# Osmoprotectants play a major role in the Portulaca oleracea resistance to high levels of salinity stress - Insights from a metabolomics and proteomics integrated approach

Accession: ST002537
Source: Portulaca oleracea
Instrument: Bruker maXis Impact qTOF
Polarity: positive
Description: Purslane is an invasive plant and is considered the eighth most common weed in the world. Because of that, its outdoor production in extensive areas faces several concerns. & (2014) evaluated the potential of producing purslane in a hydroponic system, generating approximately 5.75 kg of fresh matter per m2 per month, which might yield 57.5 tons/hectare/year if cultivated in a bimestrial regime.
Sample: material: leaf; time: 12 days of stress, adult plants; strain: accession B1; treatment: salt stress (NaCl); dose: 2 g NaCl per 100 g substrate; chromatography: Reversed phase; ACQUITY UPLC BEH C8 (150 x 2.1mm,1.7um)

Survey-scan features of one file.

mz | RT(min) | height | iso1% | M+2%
1012.717 | 11.19 | 8.2e2 | - | -
378.899 | 11.20 | 1.2e3 | - | -
700.841 | 11.20 | 8.5e2 | - | -
571.386 | 11.20 | 8.4e2 | - | -
897.138 | 11.21 | 8.5e2 | - | -
327.077 | 11.21 | 7.7e2 | - | -
1071.767 | 11.21 | 7.4e2 | - | -
759.217 | 11.21 | 1.2e3 | - | -
797.574 | 11.21 | 9.6e2 | - | -
377.325 | 11.22 | 8.0e2 | - | -
720.187 | 11.23 | 1.1e3 | - | -
739.534 | 11.23 | 9.4e2 | - | -
681.157 | 11.23 | 8.8e2 | - | -
308.192 | 11.24 | 9.2e2 | - | -
1070.764 | 11.24 | 8.2e2 | - | -
363.311 | 11.24 | 7.8e2 | - | -
816.588 | 11.24 | 7.2e2 | - | -
306.893 | 11.26 | 1.1e3 | - | -
345.131 | 11.26 | 8.4e2 | - | -
758.217 | 11.26 | 7.7e2 | - | -
368.879 | 11.26 | 7.5e2 | - | -
867.615 | 11.26 | 9.4e2 | 79 | -
295.298 | 11.27 | 8.5e2 | - | -
523.862 | 11.27 | 7.2e2 | - | -
874.965 | 11.29 | 9.4e2 | - | -
719.852 | 11.30 | 7.9e2 | - | -
345.136 | 11.30 | 7.5e2 | - | -
393.294 | 11.31 | 1.3e3 | - | -
430.912 | 11.31 | 9.5e2 | - | -
894.311 | 11.31 | 8.0e2 | - | -
339.344 | 11.31 | 1.3e3 | - | -
509.847 | 11.31 | 7.7e2 | - | -
486.301 | 11.31 | 7.4e2 | - | -
297.877 | 11.32 | 1.1e3 | - | -
758.548 | 11.32 | 9.4e2 | - | -
797.576 | 11.32 | 9.1e2 | - | -
453.783 | 11.32 | 8.1e2 | - | -
984.200 | 11.32 | 7.6e2 | - | -
706.647 | 11.35 | 1.1e3 | - | -
473.827 | 11.35 | 8.6e2 | - | -
654.330 | 11.35 | 7.9e2 | - | -
315.153 | 11.35 | 7.8e2 | - | -
482.403 | 11.36 | 1.0e3 | - | -
926.159 | 11.36 | 8.9e2 | - | -
836.605 | 11.36 | 8.1e2 | - | -
777.896 | 11.36 | 7.8e2 | 117 | -
894.648 | 11.37 | 9.1e2 | - | -
810.075 | 11.37 | 9.0e2 | - | -
360.323 | 11.38 | 1.0e3 | - | -
868.118 | 11.38 | 8.9e2 | - | -
954.678 | 11.38 | 8.7e2 | - | -
781.054 | 11.39 | 7.2e2 | - | -
436.276 | 11.40 | 1.2e3 | - | -
354.283 | 11.41 | 8.0e2 | - | -
816.923 | 11.42 | 1.1e3 | - | -
925.657 | 11.42 | 8.8e2 | - | -
751.533 | 11.42 | 8.2e2 | - | -
719.854 | 11.42 | 7.9e2 | - | -
509.846 | 11.42 | 7.3e2 | - | -
433.330 | 11.43 | 8.9e2 | - | -
324.151 | 11.44 | 1.3e3 | - | -
339.342 | 11.44 | 9.3e2 | - | -
758.881 | 11.45 | 8.9e2 | - | -
809.574 | 11.45 | 8.0e2 | - | -
523.862 | 11.46 | 9.2e2 | - | -
1521.966 | 11.46 | 8.6e2 | - | -
495.830 | 11.46 | 7.8e2 | - | -
300.894 | 11.46 | 1.2e3 | - | -
470.330 | 11.46 | 1.1e3 | - | -
700.506 | 11.46 | 1.0e3 | - | -
438.378 | 11.46 | 9.6e2 | - | -
836.270 | 11.46 | 9.3e2 | - | -
955.181 | 11.46 | 9.0e2 | - | -
367.111 | 11.47 | 1.1e3 | - | -
729.577 | 11.47 | 1.0e3 | - | -
424.894 | 11.47 | 1.0e3 | - | -
1042.242 | 11.47 | 8.2e2 | - | -
410.384 | 11.47 | 7.6e2 | - | -
327.077 | 11.47 | 7.5e2 | - | -
378.898 | 11.49 | 9.4e2 | - | -
486.305 | 11.49 | 7.7e2 | - | -
797.909 | 11.50 | 1.0e3 | - | -
662.145 | 11.51 | 7.4e2 | - | -
777.895 | 11.51 | 7.9e2 | - | -
344.227 | 11.52 | 1.1e3 | - | -
664.463 | 11.53 | 8.4e2 | - | -
711.602 | 11.54 | 1.0e3 | - | -
839.096 | 11.54 | 7.2e2 | - | -
339.344 | 11.55 | 1.2e3 | - | -
397.270 | 11.55 | 7.2e2 | - | -
778.563 | 11.56 | 8.4e2 | - | -
681.158 | 11.56 | 7.2e2 | - | -
453.783 | 11.56 | 1.1e3 | - | -
360.321 | 11.56 | 8.4e2 | - | -
549.403 | 11.56 | 8.2e2 | - | -
406.328 | 11.57 | 8.8e2 | - | -
513.841 | 11.57 | 8.4e2 | - | -
430.910 | 11.58 | 9.5e2 | - | -
855.951 | 11.58 | 7.8e2 | - | -
712.605 | 11.58 | 7.6e2 | - | -
